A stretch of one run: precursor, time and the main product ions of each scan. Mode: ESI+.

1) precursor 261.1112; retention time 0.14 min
strong (>30%): 261.111
medium (5-30%): 139.063 207.209 218.967 223.051 225.153 238.886 243.029 243.930 245.209

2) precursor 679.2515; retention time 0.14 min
strong (>30%): 337.106 365.137
medium (5-30%): 243.095 314.868 338.096 366.141 367.137 391.048 425.983 426.832 428.009 433.499 477.982 479.879 491.892 492.887 528.732 566.919 569.524 585.976 589.913 610.695 611.182 622.055 638.969

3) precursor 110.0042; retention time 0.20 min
strong (>30%): 82.009 86.988 100.020 104.999 110.004
medium (5-30%): 83.011 96.985 97.025 98.010 101.022 106.005
weak (<5%): 82.996 102.018

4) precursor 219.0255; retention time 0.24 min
strong (>30%): 219.026
medium (5-30%): 117.051 128.065 146.019 147.011 175.115 176.038 182.077 187.020 189.090 199.035 200.043 201.034 201.082 209.048
weak (<5%): 105.029 114.051 129.101 137.024 147.109 153.004 154.073 160.057 170.994 174.080 183.034 183.072 190.056 212.996

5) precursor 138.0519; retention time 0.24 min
strong (>30%): 138.052
medium (5-30%): 121.036
weak (<5%): 93.039 95.057 110.060 122.036

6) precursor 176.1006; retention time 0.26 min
strong (>30%): 159.073 176.101
medium (5-30%): 112.074 113.068 116.068 160.080
weak (<5%): 85.020 85.072 100.070 114.052 115.032 115.081 126.022 142.082 156.033 157.086 163.024 165.008

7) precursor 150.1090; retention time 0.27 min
strong (>30%): 150.110
medium (5-30%): 132.099
weak (<5%): 85.041 88.069 105.027 106.082 108.034 110.009 110.027 114.088 128.007 137.026 146.032

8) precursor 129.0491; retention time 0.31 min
strong (>30%): 84.038 129.050
medium (5-30%): 82.998 86.970 101.013 102.052 110.027 111.040 111.081 112.083 119.011
weak (<5%): 84.073 110.972

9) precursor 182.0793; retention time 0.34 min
strong (>30%): 136.072 165.052 182.077
medium (5-30%): 119.046 123.039 147.043 148.043 159.967 164.067 166.050
weak (<5%): 90.942 96.040 98.968 113.947 118.911 121.060 122.069 123.060 124.951 129.973 130.050 133.008 136.109 137.051 137.075 141.955 159.007 163.019 165.018 177.008 177.970

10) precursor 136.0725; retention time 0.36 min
strong (>30%): 136.071
medium (5-30%): 91.048 96.017 118.058 119.048 122.031 129.993 133.029

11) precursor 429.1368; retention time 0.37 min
strong (>30%): 429.137
medium (5-30%): 136.056 149.059 177.046 182.031 210.965 212.978 217.196 228.091 233.042 233.070 247.983 249.066 255.011 256.077 261.995 267.102 268.085 284.091 291.010 297.018 312.037 312.066 313.001 314.994 316.071 324.904 329.048 337.960 368.989 384.219 385.170 386.197 388.984 427.082 427.124

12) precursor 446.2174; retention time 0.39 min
strong (>30%): 132.098
medium (5-30%): 85.097 149.054 152.041 161.984 170.008 180.098 200.033 204.055 208.953 257.998 266.047 268.006 276.061 290.986 303.055 315.069 327.069 337.104 407.849 430.227 439.217 444.205
weak (<5%): 143.041 146.995 166.994 179.116 233.076 234.081 250.960 329.010 344.107 345.147 373.164 385.062 425.213

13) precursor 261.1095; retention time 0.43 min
strong (>30%): 261.111
medium (5-30%): 101.056 114.982 156.982 171.021 187.920 200.946 201.971 203.098 208.992 209.960 218.080 218.964 230.027 232.970 235.945 239.047 242.109 245.020 251.043

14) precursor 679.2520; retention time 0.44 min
strong (>30%): 337.105 365.136
medium (5-30%): 201.073 207.046 319.102 338.107 366.142 434.420 460.093 463.557 472.924 490.970 493.050 510.883 554.865 572.012 580.914
weak (<5%): 182.088 233.084 343.001 367.149 452.001 458.029 461.921 480.958 528.051 537.998 558.014 566.557 588.110

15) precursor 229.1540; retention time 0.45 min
strong (>30%): 229.153
medium (5-30%): 142.081 149.056 184.058
weak (<5%): 80.115 83.019 105.033 122.026 124.073 126.042 132.031 135.068 136.034 147.952 150.970 158.971 163.938 169.010 174.932 175.991 181.946 185.036 186.042 187.963 190.031 193.020 197.011 204.953 206.974 207.056 210.047 211.098 213.080 216.011 219.059 223.026

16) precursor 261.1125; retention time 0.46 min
strong (>30%): 261.109
medium (5-30%): 86.090 115.035 116.061 143.029 143.122 166.977 174.960 183.036 203.058 206.078 210.027 213.979 218.954 230.991 257.021

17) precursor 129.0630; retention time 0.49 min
strong (>30%): 129.061
medium (5-30%): 86.969 101.072
weak (<5%): 112.036

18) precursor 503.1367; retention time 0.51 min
strong (>30%): 503.136
medium (5-30%): 171.059 228.979 231.010 231.959 233.079 261.112 270.071 275.034 279.034 299.020 303.015 307.086 310.031 318.856 319.109 323.029 335.181 340.067 341.079 343.105 347.036 358.063 369.059 381.156 382.946 386.966 391.042 402.994 408.990 423.850 434.958 446.994
weak (<5%): 177.007 201.000 223.027

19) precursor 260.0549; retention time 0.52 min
strong (>30%): 100.041 105.040 123.042 142.945 145.048 151.053 173.011 197.003 206.064 207.004 217.989 232.043

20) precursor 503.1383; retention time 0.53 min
strong (>30%): 503.137
medium (5-30%): 177.011 228.038 331.118 340.065 341.084 345.104 387.047 471.086
weak (<5%): 115.035 143.968 173.083 178.029 227.098 234.075 247.037 259.013 267.082 279.034 304.011 304.985 309.018 316.987 323.106 337.106 358.004 365.126 389.060 402.040 406.901 409.088 411.056 419.030 501.077 501.179 501.378

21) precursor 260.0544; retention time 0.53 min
strong (>30%): 144.063 163.023 168.974 171.003 181.087 191.019 197.943 203.071 205.043 209.072 216.977 227.047 230.076 233.095 237.017 238.948

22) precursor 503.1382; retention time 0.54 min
strong (>30%): 503.139
medium (5-30%): 129.050 134.042 261.109 279.997 325.062 337.098 341.089 342.089 354.080 357.097 376.005 385.195 389.102 431.091 441.041
weak (<5%): 119.044 178.018 261.034 267.159 271.078 313.943 340.077 347.046 360.015 383.004 406.060 409.059 413.054 414.993 430.789 438.513 441.211 454.049 476.995 500.212

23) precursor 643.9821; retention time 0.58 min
strong (>30%): 315.117 335.213 337.106 338.111 343.049 353.039 374.039 401.486 417.090 417.965 445.453 459.130 519.491
medium (5-30%): 163.057 325.085 326.271 340.967 365.129 411.010 413.084 424.933 451.899 459.972 474.435 480.103 483.585 485.009 491.001 517.878 533.969 553.988 598.155 633.568

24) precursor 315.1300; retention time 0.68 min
strong (>30%): 149.056
medium (5-30%): 105.029 150.061
weak (<5%): 137.020 149.133 221.071 268.088 293.065 294.877

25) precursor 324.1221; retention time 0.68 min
strong (>30%): 192.076
medium (5-30%): 106.033 149.054 150.062 158.057 167.018 179.059 193.077 207.030 215.024 234.848 238.030 239.056 240.103 254.022 283.004 301.975 313.089 315.867
weak (<5%): 242.933 303.039

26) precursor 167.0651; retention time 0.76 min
strong (>30%): 84.954 167.064
medium (5-30%): 105.028 123.044 133.026 143.033 143.993
weak (<5%): 116.964 125.984 146.017 151.033 160.998

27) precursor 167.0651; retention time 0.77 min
strong (>30%): 167.065
medium (5-30%): 84.955 105.027 126.035 149.010 149.042 156.951 162.003

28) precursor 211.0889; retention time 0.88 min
strong (>30%): 149.057
medium (5-30%): 89.056 93.065 105.032 123.030 141.087 150.061 154.031 162.999 189.011 211.092
weak (<5%): 113.955 169.003 170.899 192.101

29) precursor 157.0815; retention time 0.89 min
strong (>30%): 157.081
medium (5-30%): 106.988 125.000 133.975 139.002
weak (<5%): 97.060 112.051 115.963 126.003 133.032 152.996 153.957

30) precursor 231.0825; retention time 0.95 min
strong (>30%): 85.059 93.061 134.004 163.032 179.000 187.046 197.014 215.015 220.987 224.991

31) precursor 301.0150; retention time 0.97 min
strong (>30%): 221.058
medium (5-30%): 186.088 204.029 222.060 223.053 301.014
weak (<5%): 87.037 115.029 139.034 157.078 173.056 181.102 184.993 185.079 187.100 205.034 223.083 224.052 231.052 255.058 257.012 262.082 273.002 281.099 299.059 299.145

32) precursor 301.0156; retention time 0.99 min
strong (>30%): 221.058
medium (5-30%): 157.083 185.080 186.087 204.032 222.059 223.056
weak (<5%): 105.030 147.062 174.066 181.093 187.065 201.144 207.077 220.050 224.057 228.039 261.007 269.061 271.089 274.078 278.028 283.065 299.132

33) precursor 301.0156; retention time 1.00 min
strong (>30%): 221.059
medium (5-30%): 157.082 185.079 186.087 204.035 222.058 223.055 301.015
weak (<5%): 106.030 140.045 205.036 205.118 214.913 215.020 218.962 220.037 227.045 230.068 247.018 255.052

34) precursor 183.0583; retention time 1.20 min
strong (>30%): 141.954 159.967
medium (5-30%): 90.942 97.965 98.056 99.941 100.939 106.937 107.945 112.950 129.961 131.971 148.974 151.064 160.969 165.087 166.993 177.974
weak (<5%): 89.940 97.934 102.968 108.953 113.962 123.070 125.058 130.960 132.969 138.086 139.967 140.915 142.054 142.953 155.104 163.927

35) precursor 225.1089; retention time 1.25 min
strong (>30%): 225.108
medium (5-30%): 95.046 101.051 121.069 143.997 151.074 157.017 160.949 163.935 167.072 175.988 179.048 179.067 206.075
weak (<5%): 112.932

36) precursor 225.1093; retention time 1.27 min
strong (>30%): 225.109
medium (5-30%): 79.049 105.028 128.946 153.028 170.972 182.990 189.130 201.959 204.052 207.051 221.910
weak (<5%): 148.050 172.979 189.045 200.975 202.987

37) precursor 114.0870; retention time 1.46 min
strong (>30%): 114.087
medium (5-30%): 90.943 108.953
weak (<5%): 90.925 96.076

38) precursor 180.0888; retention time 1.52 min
strong (>30%): 171.084 180.089
medium (5-30%): 97.097 125.090 127.003 135.050 162.083
weak (<5%): 158.070

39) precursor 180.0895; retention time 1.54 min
strong (>30%): 171.082 180.089
medium (5-30%): 118.047 127.011 139.962 143.104 161.019 162.077 164.077 171.214
weak (<5%): 125.087 160.988 171.146 171.194 176.973 177.053

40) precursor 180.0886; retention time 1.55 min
strong (>30%): 171.083 180.090
medium (5-30%): 143.082
weak (<5%): 83.043 109.036 123.116 125.098 143.103 151.012 151.066 159.032

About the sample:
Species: Homo sapiens
Acquired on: maXis
Run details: clinical group: healthy; material: skin
Dataset: DrugMetabolism
MassIVE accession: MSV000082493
